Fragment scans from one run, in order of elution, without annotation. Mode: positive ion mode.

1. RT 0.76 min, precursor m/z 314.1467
279.187 4
149.903 32
148.895 48
92.002 42
90.967 100

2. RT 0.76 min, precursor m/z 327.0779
309.041 5
251.026 13
232.951 35
229.115 9
228.059 14
153.003 14
104.909 7
98.935 100
94.987 8

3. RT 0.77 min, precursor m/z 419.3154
301.110 6
260.746 6
172.086 5
166.965 5
149.025 100
88.058 7
85.002 20
71.969 4
71.077 34

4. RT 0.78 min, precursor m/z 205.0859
187.070 20
148.997 100
136.963 26
134.902 14
129.996 15
109.085 15
104.962 26
97.093 11
93.039 14
68.906 11

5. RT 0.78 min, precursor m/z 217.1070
155.131 82
142.031 25
132.932 21
128.992 19
111.049 100
101.002 38
97.084 22
82.921 23
69.018 15
54.991 14

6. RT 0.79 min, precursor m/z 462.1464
358.894 100
340.879 38
324.995 8
224.942 10
223.113 5
166.970 9
148.971 23
91.017 13
72.878 9

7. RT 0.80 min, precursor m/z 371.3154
299.014 5
297.372 6
285.058 100
281.121 9
146.994 31
129.005 69
111.084 50
100.870 55
90.933 29
72.900 20

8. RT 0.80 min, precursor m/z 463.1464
359.896 100
358.871 45
342.008 45
340.977 18
326.032 15
225.109 11
167.009 7
149.926 7
148.885 20
91.003 21

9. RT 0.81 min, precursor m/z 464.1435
360.921 100
360.051 25
358.840 19
344.865 9
342.915 50
342.112 10
224.972 8
148.875 20
90.934 16
72.880 9

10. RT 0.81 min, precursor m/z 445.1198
375.996 12
358.933 100
358.054 14
343.025 16
340.934 37
325.066 13
224.980 30
167.079 22
149.046 35
91.001 42

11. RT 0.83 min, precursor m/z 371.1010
299.035 15
284.991 100
281.109 7
146.887 28
129.070 46
111.004 49
101.045 26
91.036 64
73.021 34
56.969 8

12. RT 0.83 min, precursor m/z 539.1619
347.930 41
301.943 100
300.998 62
299.905 29
299.063 51
284.086 35
283.025 65
281.947 72
169.084 25
149.937 32

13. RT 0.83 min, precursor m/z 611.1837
419.371 27
356.015 100
355.196 57
299.879 35
298.782 20
285.967 32
284.989 66
239.892 22
222.028 33
221.185 26

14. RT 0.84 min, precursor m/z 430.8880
344.850 6
267.963 8
211.028 49
210.187 6
209.012 21
148.987 5
101.063 8
98.979 100

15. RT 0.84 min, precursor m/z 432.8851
300.906 7
211.014 9
208.837 13
202.222 7
188.084 9
169.886 6
149.078 17
98.892 100
75.103 12
57.000 8

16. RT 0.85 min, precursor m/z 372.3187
286.023 100
284.928 46
146.918 67
130.024 13
129.004 55
100.948 19
90.955 57
74.012 10
73.021 24
70.977 26

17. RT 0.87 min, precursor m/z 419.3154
310.899 7
294.745 5
292.746 7
284.992 6
270.865 4
148.970 100
85.003 23
70.986 29

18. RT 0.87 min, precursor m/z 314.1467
149.915 24
148.981 44
97.086 4
92.064 62
90.933 100

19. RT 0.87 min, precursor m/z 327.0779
250.938 37
232.985 60
228.987 8
228.051 7
220.142 4
214.861 6
165.062 6
153.042 51
104.956 4
98.909 100

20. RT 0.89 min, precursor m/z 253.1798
197.090 61
193.071 20
189.072 23
179.029 24
151.093 27
140.936 100
123.053 38
109.045 44
105.099 24
94.954 32

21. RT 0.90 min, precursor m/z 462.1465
429.146 5
358.889 100
340.891 54
324.982 7
224.934 9
223.056 6
166.946 16
148.921 25
91.019 14
72.899 7

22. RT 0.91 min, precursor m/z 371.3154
302.972 7
299.068 13
285.006 92
149.054 9
146.983 40
128.939 100
110.904 67
101.003 49
90.938 28
70.932 16

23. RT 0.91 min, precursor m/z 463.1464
429.978 9
359.988 100
358.976 40
342.129 53
340.933 21
222.938 9
150.059 11
149.082 21
91.041 15
72.965 14

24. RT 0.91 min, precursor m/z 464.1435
360.868 100
359.900 19
358.980 19
342.958 29
341.928 9
341.062 19
224.866 11
149.077 12
91.023 14
72.970 11

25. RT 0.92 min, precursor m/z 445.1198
358.880 100
340.984 98
330.898 7
324.948 26
252.832 7
226.838 6
225.042 32
166.986 19
148.924 12
90.886 50

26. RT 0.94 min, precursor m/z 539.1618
418.096 19
302.000 65
300.983 100
300.006 76
299.063 51
283.023 33
282.051 54
281.056 23
222.913 21
148.990 39

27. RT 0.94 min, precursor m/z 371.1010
321.090 6
299.165 6
284.986 100
147.015 37
128.933 56
111.054 53
100.959 41
90.910 52
72.984 21
70.951 19

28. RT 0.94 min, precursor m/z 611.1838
356.063 92
354.989 88
302.864 14
298.808 22
285.935 58
285.040 100
280.906 21
240.043 15
222.070 25
221.029 46

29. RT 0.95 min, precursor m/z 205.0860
173.027 22
159.086 16
149.068 100
130.996 36
121.015 19
117.964 45
109.080 17
106.936 15
73.951 13
56.986 15

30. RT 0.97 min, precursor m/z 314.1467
221.229 4
187.054 6
149.943 25
148.944 48
92.057 50
90.938 100

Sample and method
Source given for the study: grassland soil
Mass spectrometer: Orbitrap Fusion
Study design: Water extract of grassland soil from a prairie biological station was analysed by LC-MS as a tutorial dataset.
Preparation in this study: Soil extracted with water; analysed by LC-MS on an Orbitrap Fusion.
Extract: water
Setting: prairie grassland
Material: soil
Method: Orbitrap Fusion
Data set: Konza Prairie soil LCMS analysis
